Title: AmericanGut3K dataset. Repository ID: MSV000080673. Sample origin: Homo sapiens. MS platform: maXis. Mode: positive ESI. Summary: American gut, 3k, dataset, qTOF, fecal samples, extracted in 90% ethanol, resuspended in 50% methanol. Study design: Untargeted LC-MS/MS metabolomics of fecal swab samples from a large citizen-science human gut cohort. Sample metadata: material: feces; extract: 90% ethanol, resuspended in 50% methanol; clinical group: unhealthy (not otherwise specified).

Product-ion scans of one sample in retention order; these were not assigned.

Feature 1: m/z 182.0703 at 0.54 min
91.0547 2
119.0501 16
123.0436 30
124.0459 3
136.0759 100
137.0784 5
147.0437 13
159.9670 3
165.0540 93
166.0562 5

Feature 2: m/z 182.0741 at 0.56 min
119.0505 11
123.0442 32
136.0752 100
137.0784 5
147.0436 19
159.9703 2
165.0536 85
166.0580 4

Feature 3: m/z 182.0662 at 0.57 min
119.0481 10
123.0440 21
131.9737 3
136.0757 96
137.0790 6
141.9574 3
147.0433 8
159.9694 5
165.0541 100
166.0610 5

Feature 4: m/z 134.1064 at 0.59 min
86.0982 21
87.1010 100
88.1068 15
96.0259 5
116.0366 9
132.1029 10
134.1051 7

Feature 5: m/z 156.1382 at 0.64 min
83.0497 11
102.9477 5
111.0448 7
115.9613 7
152.0199 11
156.1395 100

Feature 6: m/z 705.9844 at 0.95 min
203.0205 7
413.9858 7
574.9941 7
602.0247 15
622.0172 10
644.0150 100
645.0090 7
685.9455 7
687.9791 7
705.9825 49

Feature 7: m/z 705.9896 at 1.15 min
208.0379 8
238.9935 9
254.9290 12
582.0120 11
602.0127 21
644.0087 100
645.0072 12
667.5959 9
670.8820 10
705.9899 36

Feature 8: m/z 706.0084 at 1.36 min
205.0044 9
330.7074 12
351.9453 10
375.9598 10
502.4257 15
518.0050 12
602.0068 25
644.0042 100
644.9478 9
645.0102 19

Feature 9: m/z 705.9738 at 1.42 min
450.1861 9
466.3124 8
518.0040 10
602.0295 29
622.0275 10
644.0124 100
645.0070 12
663.6212 7
686.0107 6
705.9764 33

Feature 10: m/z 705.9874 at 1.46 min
290.0150 9
393.9677 8
602.0246 16
618.7772 10
622.0355 9
629.6208 9
637.9775 11
644.0126 100
645.0118 23
705.9778 81

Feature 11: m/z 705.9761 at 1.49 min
305.9337 12
312.7887 11
504.5396 10
560.5295 10
602.0331 17
622.0381 10
644.0107 100
645.0096 18
646.0632 11
705.9812 82

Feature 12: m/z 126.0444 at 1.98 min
84.9607 100
99.0036 7
102.9700 6
104.0322 19
120.9626 6
120.9814 7
121.0308 5
122.9684 8
126.0415 43

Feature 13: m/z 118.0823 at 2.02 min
91.0554 4
94.9415 6
118.0858 100

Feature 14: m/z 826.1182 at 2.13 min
159.0927 8
188.0707 29
205.0960 28
206.0990 6
393.9631 6
475.9913 5
540.0010 7
621.9699 6
622.0306 100
623.0258 17

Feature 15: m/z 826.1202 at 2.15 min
176.0720 5
188.0702 37
205.0971 27
206.0988 6
331.9534 4
477.9902 4
622.0269 100
623.0265 14
660.9903 6
823.8635 5

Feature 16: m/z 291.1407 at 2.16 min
157.0204 11
178.9641 8
179.0698 11
187.0582 8
197.0254 9
225.0515 9
267.1812 9
273.0983 18
289.0815 17
291.1387 100

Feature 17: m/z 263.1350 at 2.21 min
261.1303 100
263.1353 31

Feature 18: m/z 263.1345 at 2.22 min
261.1298 100
263.1357 27

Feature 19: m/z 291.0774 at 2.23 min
133.0222 5
134.0236 5
195.0504 6
203.0583 5
207.0474 11
220.1112 6
231.0832 27
285.8939 5
289.0894 100
291.0802 35

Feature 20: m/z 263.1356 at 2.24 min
261.1293 100
263.1362 34

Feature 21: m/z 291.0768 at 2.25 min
118.0649 3
123.1113 5
165.0550 3
195.0540 5
227.0913 4
231.0829 9
265.1025 7
285.0605 4
289.0881 100
291.0750 37

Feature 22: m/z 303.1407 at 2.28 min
86.0985 7
110.0722 14
155.0407 7
160.0752 9
202.9687 7
217.0816 7
241.0522 7
262.1277 8
285.0364 7
303.1410 100

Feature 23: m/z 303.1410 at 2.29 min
108.0446 6
132.0699 10
144.8648 5
166.0951 7
186.0244 6
200.9904 5
222.0724 5
271.1381 6
278.0515 5
303.1386 100

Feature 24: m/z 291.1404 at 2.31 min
89.0610 7
129.0650 5
182.0812 6
187.1045 4
220.9914 4
227.2012 4
241.0006 5
259.1154 28
267.1057 5
291.1396 100

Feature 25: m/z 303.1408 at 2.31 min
123.0120 9
155.0436 9
217.9890 9
237.0137 16
247.1295 10
257.0476 12
286.1458 10
298.0379 10
299.0448 11
303.1409 100

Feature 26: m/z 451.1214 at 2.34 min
175.0927 4
268.0083 3
268.0250 3
331.1734 11
356.9852 3
359.1567 4
431.0462 4
449.1048 9
449.1876 3
451.1225 100

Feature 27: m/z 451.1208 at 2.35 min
142.9522 2
240.0900 4
265.1068 2
331.1745 11
332.1709 3
336.9957 2
449.0997 5
449.1501 2
449.1961 2
451.1218 100

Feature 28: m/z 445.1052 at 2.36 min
143.0693 8
163.0325 8
251.0756 12
349.1911 15
363.1800 10
365.1502 53
366.1515 10
426.2156 8
443.1560 23
445.1051 100

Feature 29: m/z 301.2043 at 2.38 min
89.0606 24
133.0858 24
177.1117 13
195.1232 2
239.1475 2
283.1741 100
284.1783 13
285.1774 2

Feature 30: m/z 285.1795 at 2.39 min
89.0604 100
90.0647 11
107.0694 4
133.0856 73
134.0889 18
177.1121 21
178.1151 10
195.1206 4
283.1737 38
285.1814 7
